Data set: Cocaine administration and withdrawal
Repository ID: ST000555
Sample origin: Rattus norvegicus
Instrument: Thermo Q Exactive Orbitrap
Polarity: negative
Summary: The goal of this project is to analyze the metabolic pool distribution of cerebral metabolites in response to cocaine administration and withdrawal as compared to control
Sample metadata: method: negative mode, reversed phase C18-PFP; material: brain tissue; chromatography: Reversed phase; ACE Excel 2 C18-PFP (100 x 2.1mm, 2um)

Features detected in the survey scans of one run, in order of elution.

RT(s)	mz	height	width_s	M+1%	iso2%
166	462.1	6.9e3	3	-	-
166	945.5	5.8e3	12	70	-
166	425.3	8.6e3	2	32	-
166	800.0	5.9e3	5	-	-
167	969.1	1.3e4	3	-	-
167	305.1	1.7e4	2	23	-
167	444.2	1.1e4	8	-	-
167	370.2	8.4e3	3	-	-
167	377.2	7.3e3	4	-	-
168	861.1	8.6e3	4	-	-
168	410.3	3.0e4	2	33	9
168	839.1	1.4e4	3	-	-
168	736.2	1.0e4	2	47	-
169	265.1	1.5e4	2	-	-
169	379.2	1.9e4	2	25	18
169	263.1	1.5e4	2	-	-
169	862.1	6.1e3	3	-	-
169	229.2	1.1e4	2	-	-
169	359.1	7.1e3	2	-	-
169	799.1	6.2e3	3	-	-
170	750.0	3.5e4	2	-	-
170	492.5	2.0e4	2	-	-
170	761.1	1.8e4	2	37	-
170	515.3	1.1e4	3	-	-
170	522.1	1.1e4	5	-	-
170	952.8	9.7e3	2	72	-
170	939.5	8.3e3	5	-	-
171	206.0	3.5e4	2	-	-
171	782.4	7.1e3	3	-	-
171	543.4	2.0e4	2	21	22
171	939.9	8.1e3	2	-	-
171	162.1	8.1e3	2	-	-
171	721.1	6.8e3	4	-	-
172	350.1	1.8e4	2	34	-
172	340.3	1.7e4	2	31	-
172	699.1	1.6e4	2	-	-
172	724.7	1.1e4	3	-	-
172	518.1	1.0e4	4	-	-
172	465.2	9.2e3	3	-	-
172	240.1	8.3e3	4	-	-
172	853.0	8.2e3	2	-	-
172	701.2	6.1e3	3	62	-
172	441.2	1.6e4	2	29	-
172	267.2	1.4e4	2	23	-
172	318.2	1.1e4	3	-	-
172	238.1	9.8e3	2	-	-
172	296.1	7.7e3	3	-	-
172	549.0	7.5e3	2	-	-
172	572.2	6.1e3	4	-	-
173	898.0	2.7e4	3	-	-
173	494.7	2.6e4	2	26	-
173	639.9	2.3e4	2	47	-
173	330.1	2.2e4	2	32	-
173	729.4	1.4e4	2	-	-
173	388.1	1.4e4	3	-	-
173	497.0	1.3e4	2	25	-
173	624.2	1.2e4	2	-	-
173	749.3	1.1e4	5	-	-
173	985.1	9.5e3	2	34	-
173	437.1	9.3e3	3	-	-
173	424.1	8.7e3	2	-	-
173	935.5	8.2e3	3	-	-
173	352.2	8.2e3	2	-	-
173	856.2	7.5e3	3	-	-
173	573.2	7.4e3	4	-	-
173	431.2	6.9e3	3	-	-
173	912.3	6.7e3	3	61	-
173	929.0	6.7e3	4	87	-
173	634.2	6.2e3	2	-	-
173	663.3	6.0e3	4	-	-
173	622.1	2.6e4	3	46	-
173	183.1	1.9e4	3	-	-
173	858.9	1.8e4	2	62	-
173	881.1	1.3e4	2	-	-
173	860.9	1.2e4	2	-	-
173	863.9	1.1e4	2	-	-
173	631.2	8.4e3	3	-	-
173	733.9	8.4e3	6	-	-
173	644.0	8.3e3	2	-	-
173	660.0	8.2e3	2	68	-
173	322.1	8.0e3	3	-	-
173	965.9	7.3e3	13	-	-
173	579.3	6.7e3	4	-	-
173	931.2	6.6e3	7	-	-
173	786.0	6.4e3	2	-	-
173	716.1	6.0e3	4	-	-
173	474.3	3.0e4	4	31	21
173	840.9	2.4e4	3	72	-
173	839.0	2.3e4	2	-	-
173	642.0	2.2e4	2	29	-
173	840.0	2.1e4	2	-	-
173	328.3	2.0e4	2	-	-
173	750.8	1.8e4	2	55	-
173	843.0	1.7e4	4	49	-
173	735.1	1.5e4	4	-	-
173	258.2	1.1e4	2	-	-
173	509.2	9.0e3	2	53	-
173	658.0	8.9e3	2	68	-
173	430.1	8.4e3	3	-	-
173	719.1	8.2e3	3	-	-
173	849.8	7.9e3	4	81	-
173	332.2	7.8e3	2	-	-
173	578.3	7.8e3	4	-	-
173	329.3	7.7e3	2	-	-
173	828.9	7.4e3	6	-	-
173	519.2	6.5e3	5	-	-
173	751.6	6.5e3	4	-	-
173	517.2	6.4e3	4	-	-
173	319.1	6.2e3	2	32	-
173	834.1	6.0e3	3	-	-
173	855.1	5.9e3	4	-	-
174	894.2	2.3e4	2	29	-
174	637.7	1.2e4	2	-	-
174	479.3	9.1e3	2	-	-
174	638.7	8.6e3	3	-	-
174	586.4	8.1e3	4	-	-
174	101.0	7.9e3	6	-	-
174	366.3	7.4e3	2	33	-
174	906.2	6.9e3	2	-	-
174	178.1	6.9e3	2	-	-
174	892.2	6.8e3	3	-	-
174	595.5	6.7e3	2	-	-
174	342.3	6.6e3	3	-	-
174	390.2	6.6e3	3	-	-
174	435.2	6.2e3	2	-	-
174	846.0	6.0e3	4	-	-
174	741.0	5.9e3	3	52	-
174	443.8	3.4e4	2	-	-
174	438.3	3.3e4	2	38	19
174	738.0	3.0e4	2	26	-
174	581.1	2.2e4	1	29	-
174	583.1	1.4e4	3	51	-
174	560.1	1.1e4	2	-	-
174	803.9	9.8e3	2	-	-
174	959.0	9.1e3	4	-	-
174	687.1	8.4e3	2	-	-
174	799.0	8.2e3	2	80	-
174	781.9	8.1e3	3	-	-
174	561.1	7.8e3	2	-	-
174	972.3	7.7e3	4	-	-
174	968.0	6.6e3	2	-	-
174	940.9	6.6e3	3	-	-
175	270.0	3.4e4	4	-	-
175	923.3	2.9e4	3	-	-
175	371.2	2.2e4	4	-	-
175	956.8	9.9e3	3	-	-
175	446.0	9.8e3	3	31	-
175	272.1	9.6e3	5	-	-
175	761.2	8.6e3	4	-	-
175	941.8	8.3e3	5	-	-
175	383.1	8.2e3	5	-	-
175	831.9	7.3e3	2	-	-
175	684.1	7.1e3	2	71	-
175	605.3	3.2e4	3	-	-
175	849.2	2.3e4	2	-	-
175	897.3	1.3e4	5	-	-
175	921.1	6.6e3	2	-	-
175	913.0	6.3e3	3	-	-
175	731.1	5.8e3	5	-	-
176	202.2	1.6e4	2	-	-
176	731.8	1.1e4	4	53	-
176	923.8	8.9e3	7	-	-
176	460.0	7.9e3	4	-	-
176	628.2	7.8e3	4	-	-
176	629.3	7.7e3	3	-	-
176	932.5	6.5e3	7	94	-
176	630.2	6.4e3	3	-	-
176	727.9	6.0e3	4	-	-
176	990.9	3.2e4	5	-	-
176	660.6	1.5e4	3	-	-
176	910.9	7.5e3	7	-	-
176	884.4	6.6e3	2	-	-
176	293.2	6.2e3	3	-	-
176	747.1	1.6e4	4	-	-
176	197.3	1.0e4	2	-	-
176	458.1	6.4e3	5	-	-
176	866.2	6.3e3	8	-	-
177	765.0	1.0e4	3	-	-
178	382.0	1.7e4	4	-	-
178	601.8	1.5e4	2	44	-
178	604.0	1.0e4	3	-	-
178	890.0	9.0e3	3	-	-
178	559.3	8.8e3	2	-	-
178	384.0	7.3e3	5	36	-
178	767.0	9.0e3	3	55	-
178	667.0	1.6e4	2	-	-
178	424.1	6.7e3	3	-	-
179	758.0	1.2e4	3	-	-
179	735.3	8.7e3	3	-	-
179	737.9	2.5e4	2	46	-
179	777.1	1.0e4	2	-	-
180	750.2	3.3e4	3	-	-
180	705.0	2.2e4	3	50	-
180	287.1	1.7e4	2	17	-
180	241.1	1.5e4	5	-	-
180	271.2	1.5e4	2	-	-
180	242.2	1.2e4	2	-	-
180	892.7	1.1e4	2	-	-
180	759.2	1.0e4	3	58	-
180	836.1	6.4e3	3	-	-
180	377.2	2.7e4	2	19	-
180	775.2	1.9e4	2	34	-
180	397.2	1.4e4	3	39	26
180	903.9	1.3e4	2	54	27
180	338.4	8.7e3	3	33	-
180	668.8	8.2e3	2	-	-
180	837.3	6.7e3	4	-	-
181	770.4	1.1e4	3	61	-
181	795.1	1.0e4	2	64	-
181	846.9	8.7e3	3	73	-
181	789.7	6.0e3	4	-	-
181	471.2	2.5e4	2	30	19
181	253.1	1.8e4	2	-	-
181	465.2	1.8e4	2	29	-
181	372.1	7.0e3	2	-	-
182	961.4	8.7e3	3	79	-
182	960.8	8.1e3	4	-	-
182	932.2	6.2e3	3	-	-
182	921.0	1.1e4	2	-	-
182	713.4	5.9e3	3	-	-
183	507.4	8.1e3	2	24	-
183	990.9	7.3e3	4	-	-
183	314.3	6.2e3	2	-	-
183	373.1	1.9e4	3	-	-
183	241.1	1.8e4	2	-	-
184	283.2	2.7e4	2	-	-
184	880.2	2.5e4	2	27	-
184	471.2	1.6e4	2	-	-
184	638.7	1.1e4	3	39	-
184	284.2	9.4e3	2	-	-
184	285.1	6.4e3	4	-	-
184	746.7	6.0e3	6	-	-
184	971.2	3.4e4	1	23	-
184	992.2	1.2e4	2	55	-
184	224.0	1.0e4	2	-	-
184	530.3	9.6e3	3	-	-
184	349.0	6.5e3	2	-	-
184	439.3	6.0e3	2	-	-
185	981.1	2.2e4	2	-	-
185	281.2	7.7e3	3	22	-
185	559.2	7.5e3	4	50	-
185	558.0	7.2e3	1	-	-
186	988.6	9.7e3	3	67	-
186	739.4	1.4e4	2	48	-
186	432.2	5.8e3	4	-	-
187	228.1	3.5e4	2	-	-
187	775.7	2.0e4	3	43	-
187	777.8	1.3e4	2	32	22
187	789.9	1.1e4	3	71	-
187	327.9	8.9e3	4	-	-
187	524.9	7.5e3	4	-	-
187	470.4	7.5e3	3	-	-
187	497.3	7.2e3	3	27	-
187	997.4	6.8e3	4	-	-
187	519.2	6.3e3	4	-	-
187	322.1	5.9e3	3	-	-
187	511.0	3.3e4	3	30	7
187	998.7	3.1e4	2	42	-
187	752.0	2.8e4	3	61	-
187	773.7	2.2e4	2	49	-
187	229.2	2.2e4	2	13	-
187	996.7	2.0e4	2	39	-
187	771.8	1.4e4	3	-	-
187	627.9	1.4e4	3	-	-
187	630.7	1.3e4	2	-	-
187	750.1	1.3e4	3	-	-
187	225.1	1.0e4	3	-	-
187	631.8	9.3e3	2	-	-
187	793.7	9.1e3	4	-	-
187	633.9	7.5e3	3	-	-
187	792.0	7.4e3	3	-	-
187	300.2	7.2e3	4	-	-
187	846.0	6.7e3	3	-	-
187	770.0	6.2e3	3	-	-
188	756.0	1.5e4	3	-	-
188	628.9	1.0e4	2	-	-
188	787.8	9.7e3	3	68	-
188	630.0	9.3e3	4	-	-
188	235.1	7.4e3	2	-	-
188	996.1	7.0e3	3	-	-
188	780.6	6.9e3	3	-	-
188	562.3	5.9e3	2	-	-
188	632.6	1.1e4	2	-	-
188	792.7	1.1e4	2	-	-
188	794.8	1.0e4	2	67	27
188	527.0	1.0e4	4	-	-
189	319.0	6.6e3	2	-	-
190	605.0	1.2e4	3	36	-
190	223.1	6.6e3	3	-	-
191	431.2	1.3e4	2	-	-
192	879.7	8.7e3	1	-	-
192	983.6	6.9e3	4	-	-
192	974.5	1.0e4	3	-	-
192	158.1	8.0e3	2	-	-
192	890.5	6.6e3	4	33	-
192	357.2	6.0e3	2	-	-
193	285.2	1.4e4	2	32	-
193	974.2	1.1e4	4	95	-
193	988.1	8.7e3	3	-	-
194	488.2	9.7e3	2	30	-
195	391.2	1.3e4	3	-	-
195	881.1	8.5e3	3	-	-
195	320.1	7.1e3	4	-	-
195	636.3	6.5e3	3	-	-
195	174.1	6.0e3	2	-	-
195	403.3	5.8e3	3	-	-
196	942.7	6.6e3	3	-	-
196	941.3	7.8e3	3	-	-
197	390.2	1.1e4	2	-	-
197	341.2	7.8e3	2	-	-
198	197.1	7.8e3	4	-	-
198	787.5	8.8e3	4	42	-
198	322.2	8.6e3	2	-	-
198	950.9	7.1e3	4	-	-
199	958.5	6.0e3	2	-	-
199	476.2	1.6e4	2	25	-
199	243.2	1.3e4	2	-	-
199	240.1	1.2e4	2	-	-
199	822.3	9.3e3	4	-	-
199	407.2	8.7e3	2	36	-
200	987.0	1.1e4	2	-	-
201	862.6	6.1e3	4	51	-
201	304.1	2.4e4	2	22	15
201	405.2	1.2e4	2	30	-
201	359.3	8.3e3	3	-	-
202	867.6	1.1e4	4	-	-
202	868.8	1.0e4	2	15	-
202	372.2	9.5e3	2	-	-
202	493.3	7.3e3	2	-	-
202	918.8	6.3e3	3	42	-
202	314.2	6.3e3	3	-	-
203	190.0	2.4e4	2	11	5
203	292.1	2.3e4	2	17	17
203	868.2	6.1e3	5	-	-
203	431.2	3.0e4	2	18	-
203	460.2	1.7e4	2	32	-
203	796.6	1.2e4	2	65	-
203	633.4	1.9e4	4	-	-
203	935.8	6.8e3	3	-	-
203	597.3	6.1e3	4	-	-
203	844.2	5.9e3	4	46	-
204	322.2	1.0e4	3	30	-
204	605.0	1.5e4	2	50	21
204	488.3	9.1e3	2	-	-
204	931.3	8.4e3	3	-	-
205	932.3	1.6e4	3	43	-
205	787.8	7.0e3	4	-	-
205	368.2	6.6e3	3	-	-
205	281.1	2.1e4	2	26	-
205	393.1	7.5e3	3	-	-
205	814.9	6.6e3	2	-	-
205	818.6	6.1e3	3	77	-
206	782.9	5.8e3	3	-	-
206	324.3	1.6e4	2	27	-
206	619.1	9.0e3	2	-	-
206	663.1	8.3e3	3	-	-
206	898.5	7.3e3	3	-	-
207	774.0	1.9e4	2	-	-
207	995.8	1.1e4	4	79	-
207	993.7	9.2e3	2	93	-
207	809.7	8.2e3	3	44	-
207	939.1	8.0e3	4	28	-
207	866.6	3.0e4	2	29	-
207	936.7	2.2e4	2	-	-
207	993.9	2.1e4	4	-	-
207	381.3	1.9e4	2	19	-
207	634.4	1.7e4	3	57	-
207	978.5	1.2e4	3	54	-
207	907.5	8.6e3	4	-	-
207	129.1	8.0e3	3	-	-
207	828.6	7.5e3	4	-	-
207	963.1	6.8e3	3	25	-
207	944.8	6.0e3	4	-	-
208	850.6	2.4e4	2	36	12
208	925.6	1.6e4	3	-	-
208	936.3	1.1e4	5	-	-
208	947.8	7.6e3	2	72	-
208	853.5	7.3e3	6	-	-
208	979.0	6.6e3	5	-	-
208	916.8	6.1e3	2	-	-
208	749.9	5.8e3	3	-	-
208	659.7	1.6e4	2	12	13
209	708.4	1.5e4	3	-	-
209	386.2	9.3e3	2	-	-
209	937.9	9.0e3	5	83	-
209	765.7	6.7e3	2	-	-
209	908.0	6.3e3	4	-	-
209	831.6	6.1e3	4	-	-
210	680.8	1.1e4	3	-	-
210	195.1	1.1e4	3	18	-
210	328.3	1.0e4	2	-	-
210	727.2	8.9e3	3	-	-
210	477.3	5.9e3	4	-	-
210	323.2	9.5e3	3	-	-
210	390.2	7.2e3	3	-	-
211	798.8	3.1e4	2	-	-
211	375.1	1.4e4	2	-	-
211	578.4	1.2e4	3	-	-
211	778.0	1.1e4	3	-	-
211	965.2	9.5e3	3	23	-
